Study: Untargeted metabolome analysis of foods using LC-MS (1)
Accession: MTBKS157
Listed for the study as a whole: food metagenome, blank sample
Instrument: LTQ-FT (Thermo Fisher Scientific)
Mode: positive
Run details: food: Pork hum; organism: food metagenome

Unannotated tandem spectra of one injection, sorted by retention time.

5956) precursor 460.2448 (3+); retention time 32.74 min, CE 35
(419.3602, 9.77%), (425.4002, 4.57%), (448.4371, 100.00%), (523.5442, 15.28%), (571.8616, 22.27%), (572.5070, 4.30%), (580.8654, 11.69%), (620.0771, 5.48%), (628.5220, 94.24%), (637.5558, 39.26%)

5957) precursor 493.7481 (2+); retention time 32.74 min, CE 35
(328.0308, 26.71%), (329.2254, 49.71%), (415.1208, 23.96%), (437.3577, 19.96%), (457.2010, 13.26%), (484.9947, 100.00%), (572.4017, 27.86%), (658.0853, 24.40%), (659.3672, 67.04%), (660.4808, 17.74%)

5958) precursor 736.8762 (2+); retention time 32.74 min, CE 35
(355.1267, 11.36%), (373.1414, 12.21%), (472.2610, 16.04%), (501.5173, 13.81%), (677.3849, 12.04%), (719.1064, 21.29%), (728.1114, 32.59%), (983.5543, 11.49%), (1001.6049, 100.00%), (1002.5815, 35.86%)

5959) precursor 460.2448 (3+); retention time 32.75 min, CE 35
(419.3116, 10.07%), (425.4632, 7.68%), (448.5288, 100.00%), (515.3305, 4.17%), (523.6349, 8.03%), (572.0743, 28.15%), (581.0609, 15.31%), (619.7827, 6.66%), (628.6470, 90.28%), (637.5891, 39.36%)

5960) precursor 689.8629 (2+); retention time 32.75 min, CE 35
(523.6397, 18.79%), (576.1385, 23.41%), (614.8380, 11.88%), (628.6910, 21.52%), (637.4448, 19.43%), (672.3410, 23.63%), (681.1041, 100.00%), (898.5239, 16.47%), (899.5823, 10.93%), (1045.5859, 15.70%)

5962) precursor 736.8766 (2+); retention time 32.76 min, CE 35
(337.2367, 14.47%), (373.1216, 11.00%), (472.2227, 20.10%), (501.5381, 18.81%), (677.6625, 18.46%), (719.0975, 14.03%), (728.0579, 28.52%), (983.5491, 15.33%), (1001.5398, 100.00%), (1002.5298, 26.64%)

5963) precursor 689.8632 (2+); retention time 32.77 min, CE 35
(514.8411, 12.01%), (523.5743, 26.78%), (572.2009, 12.57%), (575.9730, 9.08%), (628.9221, 14.16%), (637.6867, 12.21%), (672.4223, 23.67%), (681.0275, 100.00%), (899.5896, 11.86%), (1045.5012, 10.55%)

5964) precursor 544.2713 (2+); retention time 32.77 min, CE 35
(329.2557, 40.01%), (498.0397, 20.06%), (520.4816, 34.47%), (526.3631, 100.00%), (535.3914, 39.82%), (626.4645, 36.35%), (631.2299, 21.03%), (673.4393, 23.10%), (759.1158, 34.16%), (760.5400, 50.73%)

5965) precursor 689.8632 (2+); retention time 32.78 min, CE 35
(514.9773, 11.08%), (523.5196, 22.95%), (575.8937, 15.37%), (628.6735, 13.10%), (637.6471, 13.79%), (672.2379, 22.75%), (681.1766, 100.00%), (682.0519, 11.62%), (898.5660, 10.11%), (1045.6833, 10.57%)

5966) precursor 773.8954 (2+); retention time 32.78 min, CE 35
(593.7049, 14.29%), (602.6175, 100.00%), (705.7770, 29.15%), (714.6216, 20.80%), (743.1499, 13.18%), (756.2547, 50.44%), (765.2393, 17.66%), (1088.6942, 12.57%), (1203.6215, 48.93%), (1204.5994, 30.08%)

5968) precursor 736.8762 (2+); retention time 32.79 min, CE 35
(337.2296, 13.27%), (472.2578, 17.31%), (501.4709, 12.99%), (677.6218, 13.96%), (719.1371, 17.07%), (727.9273, 18.13%), (983.6103, 11.30%), (1001.5311, 100.00%), (1002.6396, 28.08%), (1216.6144, 12.51%)

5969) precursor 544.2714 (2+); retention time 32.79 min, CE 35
(328.0343, 14.86%), (329.3671, 35.84%), (526.4058, 100.00%), (535.3643, 29.52%), (572.4802, 21.45%), (626.2317, 16.03%), (626.8406, 14.01%), (631.0998, 21.95%), (759.2061, 28.34%), (760.5096, 51.42%)

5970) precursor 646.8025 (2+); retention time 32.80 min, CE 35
(469.5927, 22.34%), (493.3882, 25.76%), (509.2865, 71.29%), (573.9291, 42.55%), (637.8528, 24.30%), (638.5167, 23.85%), (784.3868, 100.00%), (785.3767, 25.10%), (800.4608, 37.99%), (1009.5488, 23.55%)

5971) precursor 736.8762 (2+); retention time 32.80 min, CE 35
(337.1530, 17.08%), (373.0711, 17.04%), (472.1787, 22.28%), (501.9986, 15.71%), (677.7609, 15.77%), (719.5804, 27.37%), (728.3493, 60.40%), (1001.5525, 88.48%), (1002.5862, 100.00%), (1003.6507, 34.20%)

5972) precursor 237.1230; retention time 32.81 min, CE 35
(165.9718, 100.00%), (191.0167, 14.49%), (219.0334, 12.54%)

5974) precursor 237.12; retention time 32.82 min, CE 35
(166.0175, 100.00%), (190.9875, 13.90%), (219.0432, 12.15%)

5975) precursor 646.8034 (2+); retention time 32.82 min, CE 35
(469.3204, 19.65%), (509.2615, 54.30%), (573.7319, 25.54%), (574.4173, 25.27%), (620.3784, 25.71%), (638.4164, 40.06%), (784.4078, 100.00%), (800.4454, 45.65%), (937.4459, 21.06%), (1009.4922, 26.22%)

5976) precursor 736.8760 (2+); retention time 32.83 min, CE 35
(373.0786, 18.42%), (472.2326, 21.22%), (501.5867, 18.31%), (677.7691, 29.37%), (719.2169, 17.00%), (727.9465, 27.59%), (728.6040, 54.35%), (1001.5911, 100.00%), (1002.6078, 92.82%), (1003.5781, 31.40%)

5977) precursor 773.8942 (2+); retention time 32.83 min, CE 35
(593.6539, 19.64%), (602.5958, 100.00%), (663.8777, 13.37%), (705.6530, 16.59%), (755.9417, 27.98%), (756.5815, 21.77%), (764.9326, 15.54%), (1088.5237, 14.26%), (1203.6648, 35.96%), (1204.7037, 23.58%)

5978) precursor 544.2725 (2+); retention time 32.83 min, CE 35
(328.1600, 15.22%), (329.2306, 49.29%), (457.3521, 12.33%), (498.1619, 19.54%), (526.3534, 100.00%), (535.4560, 25.17%), (631.3121, 13.88%), (673.5853, 18.74%), (759.1473, 24.90%), (760.4362, 55.66%)

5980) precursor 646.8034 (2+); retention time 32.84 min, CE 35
(509.3289, 62.84%), (525.9108, 24.60%), (559.9723, 24.44%), (573.8143, 44.19%), (620.3998, 26.32%), (638.3554, 28.30%), (784.4326, 100.00%), (785.5031, 22.51%), (800.3936, 32.15%), (1009.4915, 32.01%)

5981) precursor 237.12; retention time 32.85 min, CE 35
(166.0993, 100.00%), (191.1030, 15.55%), (219.0270, 11.93%)

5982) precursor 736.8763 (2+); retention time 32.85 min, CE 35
(337.1675, 15.12%), (373.0991, 16.20%), (472.2745, 14.81%), (501.7972, 25.95%), (677.8388, 16.46%), (728.3704, 44.82%), (729.1639, 25.66%), (1001.5762, 63.38%), (1002.5891, 100.00%), (1003.6141, 30.54%)

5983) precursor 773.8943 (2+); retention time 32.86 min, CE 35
(593.6160, 26.34%), (602.5912, 100.00%), (663.9924, 22.63%), (705.5789, 22.35%), (714.7026, 20.14%), (756.0432, 51.03%), (756.6542, 18.64%), (765.0694, 41.53%), (1203.6759, 54.44%), (1204.6675, 31.98%)

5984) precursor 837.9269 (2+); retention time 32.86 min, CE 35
(472.3118, 30.64%), (593.5836, 22.53%), (602.4962, 35.96%), (727.7858, 25.59%), (769.5953, 31.57%), (778.5224, 20.94%), (820.1707, 64.89%), (1185.7327, 28.17%), (1203.6580, 100.00%), (1204.7493, 36.21%)

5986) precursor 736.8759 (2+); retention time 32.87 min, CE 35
(337.2565, 13.77%), (373.1248, 15.26%), (472.1660, 15.87%), (501.3167, 14.04%), (677.3347, 10.36%), (719.1678, 16.91%), (728.2350, 45.75%), (983.5468, 11.17%), (1001.5983, 100.00%), (1002.6039, 45.61%)

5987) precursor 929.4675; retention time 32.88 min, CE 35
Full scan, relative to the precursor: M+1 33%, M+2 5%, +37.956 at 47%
(272.1016, 7.99%), (382.2835, 31.30%), (383.2301, 19.96%), (400.3576, 99.41%), (715.6301, 10.86%), (885.6476, 38.89%), (887.4282, 11.69%), (896.8336, 9.16%), (899.8140, 13.28%), (911.5469, 100.00%)

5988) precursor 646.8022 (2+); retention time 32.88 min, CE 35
(493.3268, 43.51%), (509.4076, 79.64%), (525.9786, 35.25%), (574.0191, 52.29%), (582.8829, 30.74%), (638.1747, 100.00%), (784.4501, 99.76%), (785.4222, 35.08%), (800.3766, 41.72%), (1009.4478, 29.52%)

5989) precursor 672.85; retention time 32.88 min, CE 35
(326.1924, 9.63%), (492.3466, 31.76%), (501.4199, 100.00%), (597.6044, 19.40%), (613.4440, 10.06%), (655.0012, 34.03%), (660.5795, 12.02%), (661.4460, 8.92%), (664.0262, 37.77%), (664.7555, 9.78%)

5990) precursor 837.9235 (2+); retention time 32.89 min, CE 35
(472.1639, 22.58%), (593.3867, 22.58%), (602.6518, 41.97%), (728.2287, 24.00%), (769.6948, 27.73%), (778.7185, 20.78%), (820.1330, 44.26%), (1203.6431, 100.00%), (1204.6924, 52.54%), (1216.6743, 21.28%)

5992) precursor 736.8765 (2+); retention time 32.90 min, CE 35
(337.2416, 14.28%), (355.1473, 13.21%), (472.2255, 15.78%), (501.5366, 17.98%), (677.6833, 20.72%), (727.9881, 30.22%), (728.6205, 11.82%), (1001.5786, 100.00%), (1002.6251, 45.78%), (1003.5623, 12.08%)

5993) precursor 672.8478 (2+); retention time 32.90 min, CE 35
(492.5089, 27.00%), (501.4651, 100.00%), (613.3981, 14.37%), (654.7944, 20.73%), (655.4407, 16.47%), (663.7651, 34.42%), (719.2756, 53.61%), (983.6099, 15.56%), (1001.5383, 95.70%), (1002.6646, 36.89%)

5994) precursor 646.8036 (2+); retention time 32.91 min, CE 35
(493.3395, 28.66%), (509.3183, 97.66%), (526.1021, 34.30%), (574.0606, 47.19%), (620.3974, 30.32%), (638.1959, 87.65%), (784.4360, 100.00%), (785.3676, 39.58%), (800.4238, 49.68%), (1009.4785, 36.21%)

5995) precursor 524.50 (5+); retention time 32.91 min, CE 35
(412.6674, 17.32%), (437.2781, 51.37%), (465.6420, 27.25%), (549.9561, 56.93%), (582.9573, 100.00%), (618.8539, 10.45%), (620.6671, 21.72%), (759.5504, 16.60%), (872.6285, 11.02%), (1932.6155, 10.14%)

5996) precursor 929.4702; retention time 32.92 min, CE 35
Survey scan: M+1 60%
(382.3126, 17.69%), (383.3893, 13.56%), (400.3277, 100.00%), (715.6216, 7.93%), (879.2933, 8.65%), (885.5673, 32.03%), (887.1163, 9.99%), (898.3390, 7.31%), (911.4936, 84.03%), (916.9241, 6.90%)

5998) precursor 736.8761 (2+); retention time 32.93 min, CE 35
(337.1723, 14.59%), (373.0514, 12.88%), (472.0975, 18.38%), (501.5229, 12.39%), (677.5444, 13.15%), (719.0965, 12.02%), (728.1446, 42.29%), (983.5624, 11.53%), (1001.5308, 100.00%), (1002.6335, 41.55%)

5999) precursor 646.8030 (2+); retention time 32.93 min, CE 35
(509.3176, 89.84%), (526.0164, 42.90%), (559.8627, 24.33%), (573.8190, 42.11%), (620.5016, 27.95%), (638.2315, 79.64%), (784.3690, 100.00%), (785.4178, 37.40%), (800.4103, 46.22%), (1009.5170, 35.50%)

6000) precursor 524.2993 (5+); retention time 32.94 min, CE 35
(412.7065, 13.02%), (436.8097, 10.06%), (437.5013, 36.01%), (465.6520, 14.05%), (549.9578, 73.83%), (582.9833, 100.00%), (620.8036, 25.39%), (759.4401, 24.04%), (872.5700, 13.40%), (1985.2418, 19.68%)

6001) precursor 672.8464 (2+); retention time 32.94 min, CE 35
(492.5068, 41.65%), (501.5081, 87.55%), (655.1349, 37.99%), (663.9756, 62.99%), (719.0467, 42.11%), (719.8190, 26.37%), (735.4233, 10.93%), (1001.5441, 100.00%), (1002.6476, 35.30%), (1088.5969, 13.21%)

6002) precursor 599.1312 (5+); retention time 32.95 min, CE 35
(531.4301, 20.06%), (672.3809, 100.00%), (692.2395, 28.49%), (705.8184, 82.91%), (710.2154, 16.99%), (719.2496, 16.30%), (725.0992, 20.98%), (902.9742, 15.45%), (1958.1219, 25.46%), (1982.9485, 55.37%)

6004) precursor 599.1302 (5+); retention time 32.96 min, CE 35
(489.9651, 16.47%), (504.5386, 17.11%), (531.4924, 30.79%), (586.0242, 20.30%), (672.5198, 100.00%), (705.7534, 80.22%), (825.2470, 13.73%), (902.9175, 16.02%), (1970.1418, 15.73%), (1973.2126, 15.64%)

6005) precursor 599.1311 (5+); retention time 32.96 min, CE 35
(504.7460, 22.66%), (531.6808, 41.24%), (586.0544, 30.96%), (672.2930, 100.00%), (692.1703, 18.91%), (705.8303, 99.56%), (1939.8201, 34.45%), (1949.5144, 29.00%), (1990.4943, 20.53%), (1997.6301, 56.79%)

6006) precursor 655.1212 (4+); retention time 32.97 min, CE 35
(549.9815, 16.49%), (583.0884, 89.45%), (620.7559, 100.00%), (701.9029, 8.50%), (759.5050, 32.08%), (872.5948, 16.60%), (873.7203, 17.20%), (1976.6781, 8.65%), (1983.5105, 28.81%), (1998.4755, 11.49%)

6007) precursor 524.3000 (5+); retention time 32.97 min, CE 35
(412.6904, 12.13%), (430.5488, 9.61%), (437.2615, 48.51%), (465.7148, 26.78%), (549.9565, 71.68%), (583.0287, 100.00%), (620.6943, 18.36%), (759.5648, 21.06%), (1898.5245, 21.69%), (1970.9423, 11.92%)

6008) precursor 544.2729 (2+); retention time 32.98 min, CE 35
(327.9775, 15.80%), (329.2969, 44.26%), (498.1446, 15.76%), (526.4606, 100.00%), (535.3229, 26.32%), (572.3776, 14.53%), (631.1762, 14.94%), (673.4619, 18.81%), (759.1955, 30.54%), (760.4174, 57.86%)

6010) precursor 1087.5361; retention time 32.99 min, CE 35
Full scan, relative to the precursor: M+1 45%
(439.3335, 16.67%), (440.3503, 11.69%), (457.3714, 100.00%), (743.4786, 7.56%), (1012.5525, 21.80%), (1025.6819, 8.75%), (1030.7062, 11.68%), (1043.5728, 54.93%), (1057.5327, 8.11%), (1069.6642, 81.98%)

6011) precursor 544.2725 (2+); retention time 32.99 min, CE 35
(329.2419, 45.17%), (415.1920, 13.01%), (498.0853, 18.26%), (526.4982, 100.00%), (535.4413, 32.13%), (572.3923, 14.07%), (631.1705, 18.38%), (673.4200, 14.88%), (759.2558, 21.30%), (760.4388, 50.05%)

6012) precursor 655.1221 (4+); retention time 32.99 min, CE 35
(550.0746, 16.87%), (583.0497, 74.76%), (620.7202, 100.00%), (647.1695, 9.49%), (759.4838, 20.65%), (760.4139, 10.26%), (815.4282, 8.83%), (872.5984, 15.94%), (873.8581, 26.76%), (1923.9103, 22.05%)

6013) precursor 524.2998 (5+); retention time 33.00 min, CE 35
(412.7435, 13.57%), (430.4469, 12.76%), (436.7632, 16.00%), (437.5156, 23.60%), (465.6391, 23.67%), (549.8301, 70.61%), (582.9305, 100.00%), (620.6658, 28.03%), (759.4979, 22.46%), (1948.7577, 25.66%)

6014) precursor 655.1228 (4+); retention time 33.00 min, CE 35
(550.0328, 19.13%), (582.9250, 100.00%), (583.6380, 46.90%), (620.6940, 98.19%), (621.4120, 32.59%), (759.5086, 31.27%), (824.5333, 21.56%), (872.6318, 16.22%), (873.8503, 36.16%), (1953.0353, 17.43%)

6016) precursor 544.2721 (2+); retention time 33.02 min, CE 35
(328.0881, 18.58%), (329.2552, 59.77%), (498.1163, 20.35%), (526.3363, 100.00%), (526.9928, 34.20%), (535.4762, 46.39%), (572.3968, 20.01%), (631.1298, 22.89%), (759.3436, 25.66%), (760.4238, 70.36%)

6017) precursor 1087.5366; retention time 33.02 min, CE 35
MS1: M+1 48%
(439.3212, 14.14%), (440.4574, 7.48%), (457.4171, 100.00%), (760.3680, 5.27%), (873.5458, 6.35%), (1012.5106, 17.66%), (1030.4840, 5.48%), (1043.5854, 39.60%), (1057.7126, 6.85%), (1069.5566, 66.36%)

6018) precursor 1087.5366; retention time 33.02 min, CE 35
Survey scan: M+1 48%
(439.2931, 17.57%), (440.3796, 21.70%), (457.2982, 100.00%), (458.3699, 25.27%), (1012.5817, 14.34%), (1013.5887, 9.66%), (1043.5979, 31.15%), (1044.6145, 25.07%), (1069.5587, 58.45%), (1070.5981, 37.43%)

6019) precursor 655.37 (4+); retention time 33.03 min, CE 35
(550.0839, 13.09%), (583.0533, 81.01%), (620.7543, 100.00%), (759.4871, 19.96%), (824.4543, 14.11%), (873.6386, 15.32%), (1920.0388, 22.83%), (1929.6381, 45.68%), (1972.5123, 12.51%), (1984.3990, 18.02%)

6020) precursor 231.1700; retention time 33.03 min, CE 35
(71.9706, 93.80%), (132.0008, 72.85%), (185.0959, 96.24%), (202.8768, 7.85%), (213.0524, 100.00%)

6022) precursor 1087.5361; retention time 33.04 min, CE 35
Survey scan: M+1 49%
(422.3197, 5.00%), (439.4072, 19.79%), (440.3522, 12.07%), (457.4132, 100.00%), (743.3746, 9.94%), (1012.6548, 17.36%), (1030.5266, 5.81%), (1043.6465, 48.17%), (1069.5649, 74.80%), (1070.6062, 5.51%)

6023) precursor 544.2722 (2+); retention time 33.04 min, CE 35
(328.0720, 32.76%), (329.2252, 84.13%), (415.1644, 27.12%), (526.2921, 100.00%), (527.0056, 90.92%), (535.5251, 96.48%), (631.1590, 35.25%), (759.1803, 61.96%), (760.4368, 95.80%), (761.3963, 31.59%)

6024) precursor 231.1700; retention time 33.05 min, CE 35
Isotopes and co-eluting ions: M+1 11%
(71.9543, 100.00%), (132.0185, 91.06%), (185.0138, 72.17%), (202.7660, 8.48%), (213.0834, 85.11%)

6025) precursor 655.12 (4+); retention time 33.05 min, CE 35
(549.8264, 20.61%), (582.9338, 96.88%), (620.7440, 100.00%), (701.6035, 12.98%), (815.5087, 13.94%), (873.8237, 21.98%), (1966.5192, 54.20%), (1971.7760, 18.88%), (1975.3048, 20.20%), (1989.3458, 14.03%)

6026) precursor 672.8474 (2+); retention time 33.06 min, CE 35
(344.1066, 10.22%), (492.3912, 30.00%), (501.3452, 89.36%), (502.0637, 46.41%), (613.3846, 13.39%), (654.8328, 17.19%), (655.6976, 13.29%), (664.1119, 65.87%), (1001.5654, 100.00%), (1002.5437, 39.21%)

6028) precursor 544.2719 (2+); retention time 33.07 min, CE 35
(329.2352, 47.14%), (498.1111, 18.49%), (526.5381, 100.00%), (527.4163, 16.42%), (535.3483, 36.82%), (536.0353, 20.46%), (631.1640, 18.85%), (759.1502, 31.81%), (760.3670, 58.06%), (761.4121, 29.27%)

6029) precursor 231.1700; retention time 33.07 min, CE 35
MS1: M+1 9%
(71.9254, 100.00%), (131.9861, 63.43%), (185.0449, 63.04%), (213.1019, 74.07%)

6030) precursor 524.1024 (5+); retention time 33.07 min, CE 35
(426.0628, 11.61%), (437.3885, 31.20%), (465.7653, 22.51%), (515.3243, 9.27%), (550.0228, 70.31%), (583.0112, 100.00%), (620.7064, 24.71%), (758.5224, 11.28%), (1984.3158, 14.07%), (1989.8909, 10.23%)

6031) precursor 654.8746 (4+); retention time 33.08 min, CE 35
(549.9457, 16.32%), (582.9749, 89.31%), (620.7552, 100.00%), (701.7686, 17.70%), (758.5318, 18.07%), (759.5670, 14.31%), (815.3107, 14.71%), (1924.8723, 29.69%), (1948.4010, 13.29%), (1974.4821, 15.20%)

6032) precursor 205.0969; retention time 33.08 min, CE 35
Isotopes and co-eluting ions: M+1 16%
(188.0419, 100.00%)

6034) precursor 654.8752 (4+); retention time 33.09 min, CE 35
(549.8369, 17.48%), (583.0279, 79.20%), (620.7252, 100.00%), (647.0591, 15.76%), (701.8389, 17.44%), (758.5356, 17.72%), (777.5527, 15.83%), (815.0481, 15.70%), (1973.0096, 20.64%), (1974.5720, 15.21%)

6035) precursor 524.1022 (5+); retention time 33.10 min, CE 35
(412.7396, 12.87%), (426.1008, 10.21%), (437.4514, 26.25%), (465.6173, 16.85%), (494.3082, 9.20%), (549.9527, 79.79%), (583.0317, 100.00%), (620.6486, 27.12%), (758.5065, 13.82%), (1969.9281, 37.30%)

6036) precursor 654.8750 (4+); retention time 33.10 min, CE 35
(549.9382, 17.48%), (582.8928, 80.96%), (620.6513, 100.00%), (647.1557, 16.54%), (701.5807, 16.35%), (758.4477, 21.68%), (777.3343, 20.61%), (815.1467, 11.64%), (871.5650, 15.53%), (873.7690, 17.90%)

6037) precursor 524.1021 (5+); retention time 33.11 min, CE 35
(425.9327, 6.62%), (437.3849, 21.75%), (465.6552, 8.36%), (549.8962, 40.53%), (582.9299, 61.87%), (620.6584, 14.70%), (758.5012, 10.48%), (1985.9371, 15.93%), (1989.6027, 100.00%), (1993.5134, 38.01%)

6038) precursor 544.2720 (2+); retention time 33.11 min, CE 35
(328.0552, 15.28%), (329.2408, 48.39%), (498.0685, 17.40%), (506.9650, 14.50%), (526.5482, 100.00%), (535.4998, 46.00%), (631.1422, 16.69%), (759.1968, 32.62%), (760.3881, 49.73%), (761.5364, 14.81%)

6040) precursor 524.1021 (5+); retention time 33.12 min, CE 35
(437.5056, 25.20%), (465.6512, 25.27%), (494.2062, 11.54%), (549.8952, 64.84%), (582.9551, 100.00%), (620.5677, 27.44%), (758.5542, 15.59%), (1931.7083, 21.07%), (1962.1466, 33.86%), (1991.4216, 14.26%)

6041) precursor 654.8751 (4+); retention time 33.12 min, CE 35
(549.8824, 24.61%), (583.0218, 85.60%), (620.6430, 100.00%), (646.7412, 23.32%), (701.7216, 23.72%), (758.5414, 23.25%), (815.0812, 16.32%), (873.7106, 15.58%), (1909.1298, 17.40%), (1930.0035, 23.74%)

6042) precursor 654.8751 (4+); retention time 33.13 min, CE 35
(550.0865, 23.35%), (583.1762, 96.44%), (620.7850, 100.00%), (621.5379, 14.58%), (646.9948, 15.39%), (701.7809, 13.77%), (758.4879, 22.92%), (815.2249, 18.40%), (871.5866, 13.32%), (873.5943, 12.18%)

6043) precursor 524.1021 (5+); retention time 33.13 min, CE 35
(412.7303, 10.58%), (437.5181, 39.48%), (465.7462, 29.44%), (549.7772, 37.28%), (550.3981, 46.02%), (582.9485, 100.00%), (583.5652, 31.88%), (620.7221, 26.22%), (758.4455, 17.29%), (1941.6884, 19.14%)

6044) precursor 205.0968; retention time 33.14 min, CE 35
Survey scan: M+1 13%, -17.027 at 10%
(188.0891, 100.00%)

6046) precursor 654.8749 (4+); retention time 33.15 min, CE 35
(549.9452, 28.44%), (582.9477, 100.00%), (620.6117, 95.02%), (647.0834, 21.22%), (701.7624, 27.83%), (758.4794, 26.86%), (815.1664, 25.83%), (871.6091, 21.12%), (1914.4475, 31.64%), (1970.2765, 28.71%)

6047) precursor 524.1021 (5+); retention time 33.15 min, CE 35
(412.6353, 11.04%), (437.3661, 22.34%), (465.5835, 20.37%), (549.8707, 61.96%), (582.9291, 95.12%), (620.6038, 27.12%), (758.4445, 13.93%), (1918.6702, 14.11%), (1982.6898, 11.51%), (1998.1765, 100.00%)

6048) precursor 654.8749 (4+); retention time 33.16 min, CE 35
(550.0629, 28.15%), (583.1177, 88.67%), (620.8955, 100.00%), (647.1009, 30.54%), (758.5024, 21.42%), (777.3629, 15.88%), (815.2448, 27.71%), (1924.0028, 20.20%), (1983.2053, 22.35%), (1983.8717, 56.25%)

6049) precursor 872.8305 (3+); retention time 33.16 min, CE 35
(638.3372, 31.03%), (647.2131, 100.00%), (857.5773, 25.83%), (861.5278, 21.68%), (1049.7731, 23.62%), (1182.4636, 33.54%), (1324.8113, 87.11%), (1325.8209, 53.27%), (1934.8752, 58.11%), (1952.3015, 64.21%)

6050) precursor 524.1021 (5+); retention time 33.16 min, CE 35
(437.4601, 30.27%), (465.6729, 28.05%), (550.0064, 62.30%), (583.1333, 100.00%), (620.8159, 27.51%), (1978.7419, 20.34%), (1983.7325, 18.03%), (1990.7069, 15.88%), (1996.0253, 62.94%), (1998.7668, 55.32%)

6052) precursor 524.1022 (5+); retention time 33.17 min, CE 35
(430.5109, 8.83%), (437.4966, 30.15%), (465.8417, 20.28%), (549.7858, 31.30%), (550.5075, 29.22%), (583.2001, 100.00%), (620.7301, 29.13%), (758.4728, 14.82%), (1938.8109, 16.86%), (1944.7977, 11.72%)

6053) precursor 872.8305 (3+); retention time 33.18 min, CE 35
(647.1780, 100.00%), (857.6105, 25.66%), (861.6282, 39.45%), (1182.5573, 27.29%), (1324.7628, 82.71%), (1325.8004, 43.82%), (1945.6210, 26.12%), (1957.9030, 33.28%), (1983.5437, 21.29%), (1999.5551, 25.34%)

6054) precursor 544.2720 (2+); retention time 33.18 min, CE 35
(329.2619, 56.30%), (415.1901, 16.43%), (498.0436, 19.09%), (526.3203, 100.00%), (535.3900, 34.16%), (572.4420, 18.41%), (631.2034, 19.71%), (673.4343, 22.17%), (759.1539, 36.79%), (760.4445, 70.65%)

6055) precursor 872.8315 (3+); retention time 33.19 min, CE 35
(638.3837, 29.32%), (647.3369, 100.00%), (861.3516, 28.05%), (1118.6305, 25.42%), (1324.8400, 68.02%), (1325.7882, 40.82%), (1869.4332, 33.18%), (1990.3240, 32.89%), (1998.2643, 27.25%), (1999.9615, 26.22%)

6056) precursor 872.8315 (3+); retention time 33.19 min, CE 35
(638.7339, 36.23%), (647.1877, 100.00%), (857.6094, 32.45%), (861.3853, 31.71%), (1324.8041, 81.15%), (1325.8635, 53.56%), (1915.0349, 56.49%), (1932.0228, 32.01%), (1964.7356, 33.47%), (1977.9133, 40.33%)

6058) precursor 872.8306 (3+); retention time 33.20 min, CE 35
(638.4171, 30.91%), (647.2499, 100.00%), (857.5986, 33.62%), (861.3576, 27.76%), (1118.4368, 24.24%), (1182.6013, 31.96%), (1324.7656, 85.94%), (1325.8523, 58.54%), (1879.7887, 27.17%), (1993.9167, 32.30%)

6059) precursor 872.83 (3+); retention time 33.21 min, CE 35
(647.1871, 100.00%), (663.1403, 22.68%), (857.6435, 24.93%), (861.2836, 22.67%), (1049.9816, 35.67%), (1182.6312, 28.05%), (1324.7909, 80.27%), (1325.8423, 62.26%), (1931.1766, 53.22%), (1995.3538, 47.58%)

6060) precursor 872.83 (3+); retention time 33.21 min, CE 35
(638.3098, 39.72%), (647.0526, 61.13%), (647.7922, 18.57%), (861.3608, 23.65%), (1324.7449, 73.63%), (1325.8053, 30.35%), (1880.8568, 18.08%), (1911.4480, 33.47%), (1969.3898, 100.00%), (1982.2015, 17.44%)

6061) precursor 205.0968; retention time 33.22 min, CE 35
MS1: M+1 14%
(188.1007, 100.00%)

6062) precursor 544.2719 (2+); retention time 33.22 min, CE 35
(329.3244, 36.89%), (421.1807, 23.02%), (498.0809, 15.97%), (526.3296, 100.00%), (535.2825, 31.76%), (616.3415, 16.76%), (631.1359, 16.08%), (673.4013, 16.49%), (759.3528, 22.46%), (760.4826, 52.64%)

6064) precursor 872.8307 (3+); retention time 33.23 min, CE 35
(638.2579, 27.83%), (647.2113, 100.00%), (857.6960, 23.32%), (861.4118, 27.78%), (862.1516, 30.81%), (1222.3282, 26.29%), (1324.7870, 86.13%), (1325.8398, 55.27%), (1881.2582, 36.79%), (1997.2775, 43.04%)

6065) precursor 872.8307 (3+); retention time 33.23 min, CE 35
(638.3581, 24.51%), (647.1672, 100.00%), (857.7245, 24.08%), (861.5385, 52.69%), (1050.0647, 36.67%), (1118.4443, 30.69%), (1222.0924, 21.02%), (1324.7910, 97.75%), (1325.8433, 42.21%), (1914.5265, 23.27%)

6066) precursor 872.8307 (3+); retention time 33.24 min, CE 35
(638.6342, 27.17%), (647.2639, 85.25%), (857.7504, 22.90%), (861.5732, 34.55%), (1118.4741, 22.13%), (1324.8218, 73.93%), (1325.8372, 40.45%), (1941.9739, 37.60%), (1979.0247, 27.73%), (1988.0870, 100.00%)

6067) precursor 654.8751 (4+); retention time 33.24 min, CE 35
(550.0510, 23.23%), (583.1381, 100.00%), (620.6994, 78.47%), (621.3210, 36.67%), (647.1447, 30.54%), (701.8864, 27.78%), (758.5096, 16.76%), (777.5349, 14.64%), (815.3707, 20.67%), (1989.3381, 26.46%)

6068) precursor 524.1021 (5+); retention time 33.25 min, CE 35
(412.7825, 14.60%), (437.4768, 37.82%), (465.7170, 34.47%), (549.9962, 68.46%), (550.8630, 16.52%), (583.1619, 100.00%), (620.6964, 24.56%), (758.4737, 17.66%), (1992.3593, 12.16%), (1996.3971, 13.01%)

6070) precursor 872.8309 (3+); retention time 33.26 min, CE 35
(638.3963, 23.14%), (647.2427, 100.00%), (857.6035, 26.32%), (861.5207, 34.08%), (1050.0450, 23.61%), (1182.5109, 25.63%), (1324.7510, 69.97%), (1325.8126, 48.95%), (1970.5989, 42.85%), (1999.8235, 29.96%)

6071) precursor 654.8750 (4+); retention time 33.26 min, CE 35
(550.0641, 20.09%), (583.1295, 97.85%), (620.8884, 100.00%), (646.9252, 24.37%), (701.7545, 17.66%), (758.4823, 21.80%), (777.8983, 20.69%), (815.3534, 22.50%), (1991.9825, 36.16%), (1997.5135, 45.68%)

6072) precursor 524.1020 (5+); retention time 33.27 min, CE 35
(437.6066, 37.40%), (465.7842, 36.69%), (549.9933, 72.95%), (550.7046, 20.31%), (582.9710, 100.00%), (583.6746, 45.07%), (620.7593, 27.00%), (758.4992, 22.74%), (1982.8322, 48.27%), (1992.9944, 60.50%)

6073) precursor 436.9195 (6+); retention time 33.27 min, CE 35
(380.3723, 19.91%), (412.6620, 38.21%), (428.2884, 25.17%), (550.1559, 100.00%), (555.1033, 26.32%), (1958.7789, 45.83%), (1970.5116, 19.13%), (1980.1700, 24.82%), (1982.5920, 62.99%), (1993.6844, 14.99%)

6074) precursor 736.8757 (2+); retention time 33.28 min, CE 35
(373.0957, 12.05%), (472.1940, 18.44%), (655.8859, 42.60%), (677.5301, 16.81%), (719.1891, 14.39%), (727.9932, 19.58%), (983.6396, 12.59%), (1001.5688, 100.00%), (1002.6014, 28.25%), (1216.5128, 11.66%)

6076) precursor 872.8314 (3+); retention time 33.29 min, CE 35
(647.2648, 100.00%), (857.6890, 29.15%), (861.3512, 24.87%), (1050.0300, 21.80%), (1118.6350, 22.40%), (1222.3546, 28.61%), (1324.8148, 88.62%), (1325.7667, 52.29%), (1932.8033, 27.88%), (1953.7775, 22.24%)

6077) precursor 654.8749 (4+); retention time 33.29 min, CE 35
(550.0193, 14.38%), (583.1599, 72.80%), (620.8804, 100.00%), (646.8370, 15.94%), (701.8452, 11.40%), (758.5207, 14.38%), (759.6631, 13.90%), (777.6082, 17.00%), (815.3336, 15.64%), (1980.1213, 16.11%)

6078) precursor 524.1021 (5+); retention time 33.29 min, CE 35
(412.8129, 14.76%), (437.5875, 36.35%), (465.8093, 27.27%), (550.2377, 69.92%), (583.1868, 100.00%), (620.7984, 30.20%), (758.5200, 15.38%), (1961.9774, 17.07%), (1974.2151, 15.06%), (1994.7600, 9.70%)

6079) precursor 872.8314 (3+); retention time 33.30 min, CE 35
(638.6364, 28.05%), (647.3002, 100.00%), (648.1794, 21.70%), (857.5264, 27.73%), (861.9276, 51.95%), (1118.8064, 29.20%), (1183.0007, 29.71%), (1324.7430, 50.68%), (1325.8086, 69.87%), (1986.6287, 28.30%)

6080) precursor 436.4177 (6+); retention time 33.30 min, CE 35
(380.4250, 40.75%), (412.6413, 58.59%), (425.6986, 26.34%), (428.1765, 55.66%), (476.7698, 25.66%), (506.9489, 46.26%), (549.7737, 67.92%), (550.5537, 100.00%), (555.0205, 63.57%), (1932.2948, 26.90%)

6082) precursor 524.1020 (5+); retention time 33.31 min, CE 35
(412.8580, 11.43%), (433.0176, 9.64%), (436.4495, 9.03%), (437.4995, 24.46%), (465.7563, 25.22%), (549.9532, 52.49%), (576.9767, 8.60%), (583.1442, 100.00%), (620.7239, 23.85%), (758.4852, 10.36%)

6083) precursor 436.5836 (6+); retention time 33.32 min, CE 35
(380.3423, 24.72%), (412.6366, 39.50%), (428.0329, 39.84%), (506.9226, 22.85%), (526.5164, 20.50%), (550.1010, 100.00%), (554.9859, 23.79%), (1942.5148, 25.37%), (1973.5375, 19.06%), (1979.5833, 19.12%)

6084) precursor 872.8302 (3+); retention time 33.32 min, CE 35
(638.3865, 19.34%), (647.3345, 81.15%), (648.2368, 24.74%), (861.7751, 23.02%), (1324.7405, 37.35%), (1325.8141, 56.05%), (1326.8363, 19.03%), (1953.3732, 50.39%), (1961.4670, 41.67%), (1978.7649, 100.00%)

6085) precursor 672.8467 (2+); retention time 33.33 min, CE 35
(492.5667, 27.44%), (501.4600, 100.00%), (613.6060, 22.53%), (654.8391, 15.83%), (655.5287, 10.92%), (664.0289, 47.05%), (983.5351, 11.40%), (1001.5595, 98.05%), (1002.6258, 36.18%), (1088.5393, 10.28%)

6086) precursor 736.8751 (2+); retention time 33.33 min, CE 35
(337.2505, 11.99%), (472.2285, 21.26%), (501.5972, 10.71%), (655.7031, 24.34%), (677.4214, 15.97%), (718.9741, 11.04%), (727.9023, 24.61%), (983.5122, 16.38%), (1001.5204, 100.00%), (1002.5646, 35.69%)

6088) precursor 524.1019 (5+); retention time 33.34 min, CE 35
(412.7475, 7.74%), (426.1862, 7.48%), (437.4785, 30.71%), (465.7505, 20.08%), (550.1076, 68.21%), (576.9265, 8.56%), (583.0949, 100.00%), (620.7119, 19.17%), (758.5288, 12.81%), (1882.9163, 14.59%)

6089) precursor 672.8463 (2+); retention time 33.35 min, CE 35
(326.1259, 9.50%), (492.4277, 30.15%), (501.4261, 100.00%), (613.6342, 16.25%), (655.1426, 32.23%), (664.0640, 36.33%), (983.5759, 12.76%), (1001.5349, 98.93%), (1002.6775, 31.64%), (1088.6029, 9.75%)

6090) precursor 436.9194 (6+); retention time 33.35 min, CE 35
(380.4408, 39.45%), (412.6500, 52.54%), (428.0488, 35.40%), (477.0633, 19.52%), (550.0795, 100.00%), (550.9787, 20.10%), (555.0674, 63.43%), (1949.6740, 27.95%), (1973.0260, 22.13%), (1995.9475, 20.42%)

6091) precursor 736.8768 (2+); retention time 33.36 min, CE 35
(337.1902, 18.90%), (472.1046, 15.92%), (501.2927, 15.92%), (655.6945, 26.49%), (677.7577, 14.61%), (719.0565, 22.14%), (727.8031, 18.15%), (728.4751, 21.28%), (1001.5280, 100.00%), (1002.5899, 46.24%)

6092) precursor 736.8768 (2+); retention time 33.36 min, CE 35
(337.1482, 14.27%), (373.0707, 13.53%), (472.2865, 18.47%), (501.4869, 16.13%), (719.1599, 22.46%), (728.1415, 40.84%), (983.4276, 13.59%), (1001.5751, 100.00%), (1002.5808, 47.85%), (1216.5775, 13.42%)

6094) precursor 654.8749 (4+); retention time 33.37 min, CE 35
(549.9903, 17.70%), (583.0223, 87.01%), (620.8032, 100.00%), (646.8297, 16.31%), (758.4421, 21.64%), (777.6345, 23.73%), (815.1675, 22.06%), (871.6889, 16.50%), (1992.6155, 14.95%), (1997.0800, 17.05%)

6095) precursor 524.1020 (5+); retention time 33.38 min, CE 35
(412.7441, 11.88%), (437.4981, 29.54%), (465.7279, 24.00%), (549.9587, 74.07%), (583.1366, 100.00%), (620.6912, 22.39%), (758.4539, 15.95%), (1978.8717, 18.07%), (1986.8859, 11.15%), (1998.8158, 23.35%)

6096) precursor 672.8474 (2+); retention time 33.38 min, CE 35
(492.5449, 27.17%), (501.3171, 74.22%), (501.9591, 14.49%), (613.4506, 14.77%), (654.8105, 21.20%), (655.4743, 10.44%), (664.0078, 31.47%), (1001.5549, 100.00%), (1002.6185, 47.14%), (1088.6930, 9.97%)
